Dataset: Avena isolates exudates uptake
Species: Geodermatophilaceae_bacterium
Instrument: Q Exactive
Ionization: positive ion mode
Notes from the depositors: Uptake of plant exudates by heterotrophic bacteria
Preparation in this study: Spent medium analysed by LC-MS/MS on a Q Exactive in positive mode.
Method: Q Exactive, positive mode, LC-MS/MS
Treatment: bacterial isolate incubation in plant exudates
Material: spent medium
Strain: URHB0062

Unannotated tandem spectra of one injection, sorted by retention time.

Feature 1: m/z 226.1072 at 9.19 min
(226.1077, 171)
(107.0500, 30)
(90.0557, 211)
(60.0455, 999)
(56.0506, 21)

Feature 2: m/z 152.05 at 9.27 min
(152.0476, 999)
(134.0603, 93)
(59.0740, 183)
(58.0661, 168)

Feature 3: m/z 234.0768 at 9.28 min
(234.0780, 652)
(144.9933, 999)
(112.0739, 417)
(107.8571, 28)
(90.8729, 26)

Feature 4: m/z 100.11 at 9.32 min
(100.1128, 259)
(83.0864, 788)
(72.0818, 31)
(71.9528, 178)
(69.0347, 32)
(60.0455, 28)
(59.0614, 999)
(56.9658, 399)
(55.0553, 417)

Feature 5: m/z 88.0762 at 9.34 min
(88.0765, 999)
(72.0817, 349)
(72.0454, 40)
(71.0693, 11)
(70.0661, 287)

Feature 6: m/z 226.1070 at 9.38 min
(226.1085, 205)
(160.9863, 23)
(114.9617, 45)
(107.0500, 30)
(90.0558, 111)
(60.0455, 999)

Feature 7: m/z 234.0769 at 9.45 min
(234.0774, 722)
(144.9934, 999)
(112.0739, 348)
(85.8740, 21)

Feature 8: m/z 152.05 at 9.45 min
(152.0477, 999)
(142.1047, 18)
(138.8295, 21)
(134.0605, 115)
(131.1221, 19)
(116.0799, 19)
(84.0288, 18)
(59.0739, 203)
(58.0663, 162)
(57.0394, 19)
(54.0835, 16)

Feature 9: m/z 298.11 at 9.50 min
(274.9756, 46)
(251.2426, 31)
(239.0860, 106)
(206.9967, 25)
(189.1381, 25)
(187.0016, 229)
(180.0430, 22)
(167.0542, 57)
(155.0544, 41)
(146.9942, 23)
(136.0622, 999)
(133.8647, 26)
(130.9392, 36)
(91.9017, 21)
(69.0680, 23)

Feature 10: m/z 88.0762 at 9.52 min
(88.0765, 999)
(72.0817, 310)
(72.0454, 42)
(71.0695, 9)
(70.0661, 322)

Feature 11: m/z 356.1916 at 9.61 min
(339.1654, 133)
(321.1552, 206)
(293.1609, 129)
(263.1501, 29)
(235.1188, 368)
(219.1240, 34)
(207.1244, 101)
(199.0533, 22)
(194.1042, 118)
(191.0916, 84)
(163.0967, 25)
(147.0657, 170)
(133.0862, 47)
(131.0709, 47)
(121.0866, 21)
(113.0605, 229)
(103.0761, 24)
(103.0398, 999)
(89.0609, 34)
(87.0451, 94)

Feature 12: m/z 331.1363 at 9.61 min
(331.1374, 999)
(312.3253, 12)
(265.9657, 14)
(252.1712, 18)
(229.0893, 15)
(201.1719, 29)
(176.9903, 45)
(116.1392, 15)
(98.9851, 139)
(85.0851, 22)
(84.0817, 209)

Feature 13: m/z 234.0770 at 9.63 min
(234.0779, 506)
(144.9935, 999)
(112.0740, 336)
(56.8923, 20)

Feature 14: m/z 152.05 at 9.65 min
(152.0478, 999)
(134.0605, 72)
(59.0740, 164)
(58.0662, 116)

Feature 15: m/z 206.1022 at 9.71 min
(206.1028, 307)
(189.0960, 47)
(188.0922, 999)
(170.0815, 23)
(150.0274, 52)
(149.0238, 203)
(145.0500, 111)
(142.0352, 134)
(116.0537, 73)
(106.0869, 784)
(101.0240, 159)
(88.0765, 722)
(70.0662, 62)

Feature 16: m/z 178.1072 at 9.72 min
(178.1079, 999)
(160.0971, 24)
(149.0241, 56)
(133.1065, 24)
(132.1023, 811)
(114.0921, 137)
(88.0765, 50)
(88.0224, 150)

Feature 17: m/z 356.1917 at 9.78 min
(339.1661, 81)
(321.1534, 189)
(293.1599, 91)
(263.1498, 69)
(235.1182, 334)
(207.1239, 71)
(194.1040, 24)
(191.0922, 64)
(177.1131, 20)
(163.0965, 33)
(147.0657, 120)
(133.0865, 29)
(131.0708, 23)
(113.0604, 68)
(103.0761, 24)
(103.0397, 999)
(89.0605, 57)
(87.0450, 76)

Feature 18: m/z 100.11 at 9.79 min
(100.1129, 207)
(83.0865, 752)
(72.0455, 24)
(71.9529, 119)
(60.0455, 29)
(59.0615, 999)
(58.0662, 20)
(56.9659, 261)
(55.0554, 327)

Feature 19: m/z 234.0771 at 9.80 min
(234.0778, 639)
(144.9935, 999)
(112.9062, 23)
(112.0740, 333)
(103.0396, 28)

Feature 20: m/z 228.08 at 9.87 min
(210.0737, 163)
(128.0688, 999)
(114.9621, 156)
(101.8995, 67)
(60.0454, 85)

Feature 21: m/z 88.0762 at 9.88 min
(88.0765, 999)
(72.0817, 319)
(72.0454, 36)
(70.0661, 327)

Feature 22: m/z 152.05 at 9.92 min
(152.0478, 999)
(135.0439, 24)
(134.0605, 110)
(79.0221, 78)
(59.0741, 259)
(58.0662, 218)

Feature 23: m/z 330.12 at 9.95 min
(330.1171, 930)
(312.1935, 66)
(252.1711, 155)
(201.1721, 82)
(201.0377, 31)
(176.9897, 25)
(174.9927, 52)
(152.0683, 119)
(150.0540, 53)
(126.0549, 26)
(113.0218, 26)
(98.9850, 188)
(84.0817, 999)

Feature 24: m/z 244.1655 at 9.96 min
(244.1661, 413)
(227.1393, 59)
(175.1074, 41)
(158.0812, 39)
(128.9543, 54)
(72.0818, 999)
(70.0660, 58)
(54.0774, 33)

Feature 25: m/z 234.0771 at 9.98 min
(234.0777, 616)
(226.1633, 21)
(144.9935, 999)
(112.0741, 286)
(103.0389, 23)

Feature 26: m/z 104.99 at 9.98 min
(88.0765, 999)
(70.0662, 718)
(60.0819, 102)
(58.0662, 205)
(53.0397, 44)

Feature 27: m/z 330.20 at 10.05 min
(330.2024, 515)
(312.1924, 51)
(267.1329, 33)
(266.1313, 40)
(252.1714, 171)
(231.2650, 25)
(203.0526, 36)
(201.1723, 153)
(201.0378, 203)
(185.0434, 55)
(181.0977, 41)
(176.9901, 91)
(174.9918, 98)
(152.0686, 493)
(150.0532, 101)
(113.0218, 116)
(103.0398, 34)
(98.9850, 267)
(98.0974, 35)
(95.0111, 23)
(84.0816, 999)
(83.0115, 35)

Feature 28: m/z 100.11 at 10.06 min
(100.1128, 181)
(84.0989, 21)
(83.0864, 650)
(78.0084, 24)
(72.0817, 29)
(72.0452, 26)
(71.9528, 132)
(69.0344, 29)
(60.0454, 33)
(59.0614, 999)
(56.9659, 180)
(55.0553, 289)

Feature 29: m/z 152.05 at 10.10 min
(152.0477, 999)
(134.0603, 94)
(60.0628, 14)
(59.0740, 220)
(58.0661, 186)

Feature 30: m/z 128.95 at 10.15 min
(128.9539, 999)
(111.0568, 79)
(83.0865, 61)
(62.9827, 351)
(55.0553, 91)

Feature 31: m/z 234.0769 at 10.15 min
(234.0774, 725)
(212.8385, 50)
(171.1165, 39)
(144.9935, 999)
(133.0195, 37)
(112.0740, 409)
(110.9823, 39)
(88.0224, 45)
(69.9106, 35)

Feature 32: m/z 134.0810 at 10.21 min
(134.0815, 359)
(116.0716, 58)
(89.0798, 42)
(88.0766, 999)
(70.0661, 158)

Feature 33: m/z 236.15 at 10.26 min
(236.1499, 999)
(218.1298, 8)
(218.1032, 44)
(218.0455, 12)
(206.0480, 11)
(191.0852, 16)
(134.0275, 178)
(128.0829, 10)
(102.0557, 332)
(88.0768, 15)

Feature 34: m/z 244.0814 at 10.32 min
(244.0823, 164)
(226.0717, 780)
(180.0656, 205)
(162.0558, 50)
(152.0707, 32)
(147.8208, 28)
(142.0502, 41)
(130.9393, 48)
(130.0504, 999)
(114.0563, 39)
(97.0291, 461)
(84.0454, 68)
(72.0817, 114)
(70.0663, 33)

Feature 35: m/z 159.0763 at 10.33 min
(159.0769, 116)
(142.0503, 81)
(132.0856, 26)
(131.0820, 999)
(114.0556, 285)
(113.0717, 20)
(112.0765, 72)
(102.0556, 101)
(100.0765, 28)
(88.0402, 29)
(87.0926, 29)
(85.0769, 53)
(83.0500, 23)
(76.9288, 133)
(72.0453, 57)
(71.0503, 50)
(70.0661, 52)
(58.0663, 24)

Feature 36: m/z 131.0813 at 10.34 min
(131.0819, 999)
(114.9621, 64)
(114.0556, 147)
(113.0717, 42)
(102.0557, 739)
(89.9071, 34)
(88.0402, 440)
(87.0925, 50)
(86.0609, 198)
(85.0769, 277)
(85.0294, 149)
(85.0119, 33)
(84.0454, 679)
(83.0136, 55)
(74.0610, 50)
(72.0692, 136)
(72.0453, 48)
(70.0662, 109)
(68.0506, 34)
(60.0455, 235)
(58.0662, 185)
(56.0505, 241)

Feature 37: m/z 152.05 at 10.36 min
(152.0477, 999)
(144.8854, 16)
(135.0565, 18)
(134.0607, 81)
(107.0862, 35)
(98.9241, 20)
(82.8799, 14)
(59.0740, 220)
(58.0663, 155)
(55.9220, 12)
(54.9092, 12)

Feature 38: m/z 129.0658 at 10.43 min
(129.0663, 999)
(84.0453, 216)
(83.0613, 882)
(69.0346, 62)
(56.0505, 32)

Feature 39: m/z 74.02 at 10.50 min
(56.0506, 999)
(51.0084, 890)

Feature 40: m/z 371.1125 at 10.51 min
(371.1136, 999)
(353.1034, 368)
(339.0865, 84)
(335.0936, 398)
(325.1076, 60)
(322.0781, 61)
(321.0763, 430)
(307.0961, 199)
(303.0668, 99)
(293.0814, 313)
(292.0737, 76)
(277.0868, 91)
(265.0861, 53)
(129.0556, 55)
(95.0500, 89)
(82.9459, 60)

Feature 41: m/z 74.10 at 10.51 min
(74.0974, 999)
(58.9326, 6)

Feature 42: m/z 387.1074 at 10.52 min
(351.0865, 377)
(343.1183, 233)
(341.1023, 107)
(339.8727, 70)
(325.1081, 999)
(323.0921, 306)
(307.0982, 476)
(297.1116, 73)
(293.0811, 395)
(265.0863, 348)
(260.0243, 60)
(245.0446, 112)
(225.0797, 104)
(219.0657, 107)
(201.0557, 577)
(175.0761, 77)
(137.0601, 99)
(118.1343, 61)
(115.8988, 58)
(85.8869, 56)
(64.9093, 49)

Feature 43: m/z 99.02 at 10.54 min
(83.0863, 300)
(82.0297, 32)
(72.0452, 47)
(71.9529, 551)
(71.0501, 38)
(58.9539, 25)
(56.9659, 999)
(55.0553, 173)

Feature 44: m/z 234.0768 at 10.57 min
(234.0770, 579)
(192.0014, 51)
(155.8659, 43)
(144.9934, 999)
(144.8109, 43)
(112.0739, 256)
(88.0226, 45)
(53.9045, 34)
(53.9019, 44)

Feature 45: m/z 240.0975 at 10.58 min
(240.0988, 999)
(222.0887, 32)
(212.1034, 132)
(196.1094, 47)
(194.0931, 541)
(175.9865, 36)
(166.0979, 110)
(154.9452, 27)
(139.8322, 26)
(95.0611, 130)
(73.0295, 31)
(60.0454, 127)

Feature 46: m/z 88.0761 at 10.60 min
(88.0765, 999)
(72.0817, 169)
(72.0453, 34)
(71.0694, 9)
(70.0661, 282)

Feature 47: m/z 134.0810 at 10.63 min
(134.0816, 262)
(116.0713, 45)
(88.0765, 187)
(75.0644, 21)
(74.0610, 999)
(56.0505, 59)

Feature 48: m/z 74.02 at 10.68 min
(56.0506, 999)

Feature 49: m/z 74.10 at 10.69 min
(74.0974, 999)
(56.0506, 58)

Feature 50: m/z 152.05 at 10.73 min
(152.0476, 999)
(134.0604, 126)
(93.0710, 19)
(82.8914, 13)
(59.0740, 184)
(58.0662, 157)

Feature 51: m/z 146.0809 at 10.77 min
(146.0816, 999)
(141.0280, 15)
(135.8604, 15)
(128.0710, 348)
(118.0501, 28)
(100.0765, 439)
(100.0401, 169)
(88.0401, 67)
(86.0611, 31)
(85.0969, 14)
(82.0660, 686)
(72.0454, 28)
(70.0296, 77)
(60.0456, 156)
(55.0552, 69)

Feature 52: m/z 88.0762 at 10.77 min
(88.0765, 999)
(72.0817, 183)
(72.0454, 51)
(70.0661, 277)

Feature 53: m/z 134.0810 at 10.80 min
(134.0816, 277)
(116.0707, 22)
(114.0355, 21)
(88.0766, 133)
(88.0225, 21)
(79.0552, 24)
(74.9319, 24)
(74.0610, 999)
(56.0505, 79)

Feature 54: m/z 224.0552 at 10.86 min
(224.0561, 458)
(216.1973, 21)
(207.0487, 41)
(206.0454, 999)
(178.0502, 166)
(150.0556, 51)

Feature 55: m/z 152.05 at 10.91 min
(152.0477, 999)
(134.0601, 134)
(124.0395, 18)
(99.0576, 14)
(89.0610, 16)
(59.0740, 220)
(58.0662, 180)

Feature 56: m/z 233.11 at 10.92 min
(233.1134, 187)
(216.0877, 25)
(175.0797, 40)
(174.0765, 999)
(144.9935, 507)
(132.0663, 36)
(112.0742, 153)

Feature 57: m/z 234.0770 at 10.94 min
(234.0771, 636)
(175.0799, 101)
(174.0767, 518)
(144.9933, 999)
(132.0671, 44)
(112.0739, 296)
(82.9867, 53)
(57.0711, 41)

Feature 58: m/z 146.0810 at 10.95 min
(146.0816, 999)
(128.0711, 342)
(100.0764, 438)
(86.0610, 16)
(82.0661, 697)
(55.0553, 87)

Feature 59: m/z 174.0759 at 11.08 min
(174.0767, 999)
(157.0979, 36)
(156.0660, 194)
(146.0813, 85)
(128.0700, 19)
(116.0712, 101)
(113.0717, 37)
(110.0610, 28)
(102.0558, 191)
(98.9848, 125)
(98.0606, 35)
(87.0447, 48)
(86.0610, 42)
(84.0454, 87)
(74.0610, 52)
(72.0813, 22)
(72.0453, 226)
(70.0659, 24)
(56.0505, 27)
(50.9321, 17)

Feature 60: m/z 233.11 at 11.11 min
(233.1135, 214)
(175.0804, 54)
(174.0767, 999)
(144.9934, 364)
(132.0659, 25)
(112.0737, 81)
